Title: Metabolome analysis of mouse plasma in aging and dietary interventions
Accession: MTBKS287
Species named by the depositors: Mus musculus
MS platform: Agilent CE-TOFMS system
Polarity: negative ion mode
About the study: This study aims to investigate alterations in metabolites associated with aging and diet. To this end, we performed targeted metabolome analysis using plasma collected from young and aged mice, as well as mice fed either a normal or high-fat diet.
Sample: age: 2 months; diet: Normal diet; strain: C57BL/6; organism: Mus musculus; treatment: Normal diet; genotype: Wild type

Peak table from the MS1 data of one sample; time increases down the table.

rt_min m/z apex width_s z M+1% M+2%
10.84 60.555 3.9e3 5 - - -
10.84 92.269 3.0e3 8 - - -
10.84 61.559 1.8e3 11 - - -
10.84 137.043 1.7e3 7 - - -
10.85 92.147 8.5e3 5 - - -
10.85 59.936 8.2e3 3 - - -
10.85 60.591 3.6e3 3 - - -
10.87 60.184 7.1e3 7 - - -
10.87 61.391 2.1e3 5 - - -
10.87 62.090 1.5e3 3 - - -
10.88 120.409 4.9e3 9 - - -
10.88 91.036 2.4e3 5 - - -
10.88 77.022 1.6e3 9 - - -
10.89 59.983 1.4e4 61 - - -
10.89 119.982 7.2e3 5 - - -
10.89 94.015 3.8e3 104 - - -
10.89 121.368 2.2e3 6 - - -
10.89 137.048 1.9e3 43 - - -
10.90 58.709 4.3e3 6 - - -
10.91 121.535 1.9e3 7 - - -
10.92 59.716 1.3e4 7 - - -
10.92 118.066 2.0e3 3 - - -
10.92 118.502 2.0e3 9 - - -
10.93 120.613 3.8e3 7 - - -
10.93 120.997 2.5e3 8 - - -
10.93 118.971 1.8e3 5 - - -
10.94 118.965 1.8e3 8 - - -
10.95 119.848 8.8e3 10 - - -
10.95 96.970 1.8e3 5 - - -
10.95 152.064 1.7e3 7 - - -
10.98 194.984 1.6e3 7 - - -
10.99 120.786 3.2e3 9 - - -
11.00 94.018 3.3e3 5 - - -
11.00 58.536 3.2e3 7 - - -
11.00 60.881 2.7e3 5 - - -
11.00 121.215 2.4e3 4 - - -
11.00 92.336 2.4e3 6 - - -
11.01 59.752 1.1e4 5 - - -
11.01 92.147 8.2e3 6 - - -
11.01 119.956 7.1e3 4 - - -
11.01 92.191 3.9e3 7 - - -
11.01 122.042 3.0e3 10 - - -
11.01 60.927 2.7e3 5 - - -
11.02 120.275 6.0e3 4 - - -
11.02 123.994 1.9e3 12 - - -
11.03 58.767 4.8e3 13 - - -
11.03 60.568 3.8e3 7 - - -
11.03 118.117 2.1e3 9 - - -
11.04 60.166 7.3e3 18 - - -
11.07 60.113 9.3e3 8 - - -
11.07 61.391 2.1e3 5 - - -
11.07 682.022 1.9e3 33 - - -
11.08 120.498 4.1e3 6 - - -
11.08 94.993 1.7e3 16 - - -
11.09 120.409 4.7e3 3 - - -
11.09 92.409 2.2e3 7 - - -
11.10 61.564 1.7e3 6 - - -
11.10 61.820 1.5e3 5 - - -
11.10 121.894 1.5e3 5 - - -
11.10 122.151 1.5e3 3 - - -
11.12 61.340 2.1e3 6 - - -
11.13 134.047 2.1e3 6 - - -
11.14 124.035 1.9e3 9 - - -
11.14 121.625 1.7e3 11 - - -
11.15 121.343 2.4e3 7 - - -
11.15 152.060 1.7e3 12 - - -
11.17 119.988 6.7e3 8 - - -
11.17 58.749 4.5e3 9 - - -
11.17 120.780 3.3e3 7 - - -
11.17 244.985 1.5e3 63 - - -
11.18 60.465 4.3e3 6 - - -
11.18 121.176 2.7e3 7 - - -
11.18 144.991 1.6e3 5 - - -
11.18 61.930 1.5e3 7 - - -
11.19 61.090 3.2e3 11 - - -
11.19 61.113 2.8e3 4 - - -
11.19 152.064 1.7e3 8 - - -
11.20 121.317 2.2e3 6 - - -
11.22 92.133 7.6e3 5 - - -
11.22 61.154 2.6e3 5 - - -
11.23 120.498 4.3e3 4 - - -
11.23 60.745 3.3e3 6 - - -
11.24 118.091 2.1e3 7 - - -
11.26 60.482 4.4e3 4 - - -
11.26 118.312 2.1e3 11 - - -
11.26 61.829 1.5e3 5 - - -
11.27 60.113 9.5e3 6 - - -
11.28 61.801 1.6e3 7 - - -
11.30 142.975 2.6e3 7 - - -
11.30 62.963 1.5e3 11 - - -
11.31 78.959 1.2e4 6 - - -
11.31 156.990 1.2e4 7 - - -
11.31 129.966 2.1e3 7 - - -
11.31 121.433 1.9e3 5 - - -
11.32 120.345 5.4e3 11 - - -
11.33 60.211 6.6e3 7 - - -
11.33 118.262 2.2e3 13 - - -
11.33 124.040 1.7e3 5 - - -
11.34 60.093 1.1e4 11 - - -
11.34 58.798 4.5e3 5 - - -
11.34 60.863 2.9e3 6 - - -
11.34 61.154 2.7e3 7 - - -
11.34 666.025 1.5e3 31 - - -
11.36 131.036 2.9e3 4 - - -
11.36 121.169 2.8e3 4 - - -
11.37 92.133 8.4e3 5 - - -
11.38 60.166 7.2e3 15 - - -
11.38 58.883 4.6e3 5 - - -
11.38 61.090 3.2e3 5 - - -
11.39 134.044 2.5e3 73 - - -
11.40 123.989 2.8e3 25 - - -
11.40 121.702 1.8e3 7 - - -
11.40 118.794 1.7e3 8 - - -
11.41 58.678 4.3e3 6 - - -
11.41 118.205 2.2e3 7 - - -
11.42 59.779 1.1e4 8 - - -
11.42 124.039 1.7e3 5 - - -
11.42 94.991 1.6e3 25 - - -
11.42 91.035 1.6e3 12 - - -
11.43 96.974 1.9e3 92 - - -
11.43 152.059 1.5e3 5 - - -
11.44 137.044 1.9e3 22 - - -
11.44 118.857 1.8e3 6 - - -
11.44 61.929 1.5e3 6 - - -
11.46 121.202 2.5e3 5 - - -
11.46 118.123 2.2e3 7 - - -
11.46 121.599 1.8e3 4 - - -
11.46 106.022 1.8e3 20 - - -
11.47 59.979 1.3e4 5 - - -
11.49 120.894 3.0e3 9 - - -
11.49 121.836 1.5e3 14 - - -
11.50 59.648 1.5e4 7 - - -
11.50 119.899 8.2e3 6 - - -
11.50 124.035 1.9e3 6 - - -
11.51 92.162 4.8e3 5 - - -
11.51 121.170 2.7e3 5 - - -
11.51 61.381 2.0e3 4 - - -
11.52 60.166 7.9e3 38 - - -
11.52 61.090 3.2e3 12 - - -
11.52 118.110 2.1e3 3 - - -
11.53 120.275 5.7e3 7 - - -
11.54 144.991 1.6e3 9 - - -
11.54 92.548 1.5e3 5 - - -
11.57 118.844 1.8e3 5 - - -
11.58 119.746 1.1e4 8 - - -
11.58 118.135 2.3e3 13 - - -
11.58 118.882 1.8e3 5 - - -
11.59 92.147 7.9e3 7 - - -
11.59 61.418 1.9e3 5 - - -
11.59 106.022 1.7e3 3 - - -
11.60 60.093 1.1e4 5 - - -
11.60 92.191 3.8e3 9 - - -
11.60 118.299 2.2e3 5 - - -
11.60 121.471 1.9e3 3 - - -
11.60 124.040 1.8e3 3 - - -
11.60 62.067 1.5e3 6 - - -
11.62 59.979 1.3e4 8 - - -
11.62 61.696 1.7e3 9 - - -
11.62 121.792 1.6e3 5 - - -
11.63 92.403 2.0e3 5 - - -
11.63 124.046 1.8e3 6 - - -
11.66 58.968 4.7e3 10 - - -
11.66 94.018 3.2e3 6 - - -
11.66 121.279 2.2e3 3 - - -
11.66 118.679 1.9e3 6 - - -
11.67 58.687 4.1e3 4 - - -
11.70 60.148 7.6e3 3 - - -
11.70 118.737 1.7e3 5 - - -
11.71 120.485 4.4e3 10 - - -
11.72 59.932 8.2e3 5 - - -
11.72 120.875 2.8e3 6 - - -
11.72 121.304 2.3e3 11 - - -
11.72 121.740 1.7e3 5 - - -
11.73 59.983 1.3e4 19 - - -
11.73 61.281 2.5e3 8 - - -
11.73 194.984 1.9e3 6 - - -
11.73 118.965 1.8e3 7 - - -
11.76 121.246 2.5e3 7 - - -
11.76 118.275 2.1e3 8 - - -
11.77 120.991 2.6e3 5 - - -
11.77 61.309 2.3e3 5 - - -
11.77 121.625 1.7e3 8 - - -
11.77 61.683 1.7e3 7 - - -
11.78 118.312 2.0e3 5 - - -
11.80 120.358 4.9e3 5 - - -
11.80 120.664 3.5e3 5 - - -
11.80 92.397 2.1e3 5 - - -
11.82 61.491 2.0e3 7 - - -
11.82 123.992 1.9e3 11 - - -
11.83 60.428 4.7e3 5 - - -
11.83 120.421 4.7e3 7 - - -
11.83 118.756 1.8e3 5 - - -
11.83 61.888 1.6e3 4 - - -
11.86 92.133 8.1e3 12 - - -
11.86 120.767 3.2e3 4 - - -
11.86 61.573 1.9e3 5 - - -
11.88 61.163 3.3e3 7 - - -
11.88 61.811 1.7e3 12 - - -
11.89 683.012 1.8e3 59 - - -
11.90 60.954 2.7e3 10 - - -
